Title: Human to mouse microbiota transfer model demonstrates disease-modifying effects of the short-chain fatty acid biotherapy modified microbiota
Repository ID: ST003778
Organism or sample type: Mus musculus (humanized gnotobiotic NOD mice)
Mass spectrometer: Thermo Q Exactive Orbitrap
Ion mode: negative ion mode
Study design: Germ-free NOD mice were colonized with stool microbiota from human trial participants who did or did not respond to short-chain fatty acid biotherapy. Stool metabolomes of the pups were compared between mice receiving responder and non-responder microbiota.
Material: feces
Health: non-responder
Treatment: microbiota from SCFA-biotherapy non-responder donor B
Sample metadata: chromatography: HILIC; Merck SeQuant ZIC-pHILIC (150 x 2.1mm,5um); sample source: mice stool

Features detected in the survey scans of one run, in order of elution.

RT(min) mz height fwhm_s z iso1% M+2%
9.86 286.111 2.7e5 6 - - -
9.88 243.062 2.1e6 15 - - -
9.88 261.134 5.3e5 135 - - -
9.88 249.007 4.1e5 24 - - -
9.88 306.059 4.0e5 14 - - -
9.88 147.045 4.0e5 15 - - -
9.88 90.028 3.6e5 15 - - -
9.88 237.087 3.6e5 39 - - -
9.88 260.077 3.4e5 21 - - -
9.88 366.119 3.2e5 38 - - -
9.88 163.025 2.5e5 5 - - -
9.88 569.113 2.4e5 14 - - -
9.89 251.103 6.0e5 19 - - -
9.89 233.012 4.3e5 20 - - -
9.89 151.074 3.8e5 17 - - -
9.91 362.117 1.2e6 27 1 29 -
9.91 336.108 9.3e5 37 - - -
9.91 211.072 6.1e5 24 - - -
9.91 236.086 3.2e5 38 - - -
9.91 398.145 2.7e5 10 - - -
9.92 292.104 1.5e6 37 - - -
9.92 259.118 1.3e6 71 - - -
9.92 284.113 8.4e5 41 - - -
9.92 207.030 6.8e5 5 - - -
9.92 227.067 6.6e5 43 - - -
9.92 327.119 3.5e5 28 - - -
9.92 318.119 2.7e5 14 - - -
9.92 173.093 2.5e5 11 - - -
9.94 174.099 2.3e6 16 - - -
9.94 173.082 1.1e6 52 - - -
9.94 273.081 5.7e5 19 - - -
9.94 215.103 5.1e5 23 - - -
9.94 265.044 5.1e5 10 - - -
9.94 246.142 4.8e5 14 - - -
9.94 268.094 3.8e5 53 - - -
9.94 112.023 3.1e5 12 - - -
9.94 321.028 2.7e5 5 - - -
9.94 259.130 2.6e5 8 - - -
9.95 408.115 1.5e6 19 1 33 -
9.95 147.030 1.4e6 15 - - -
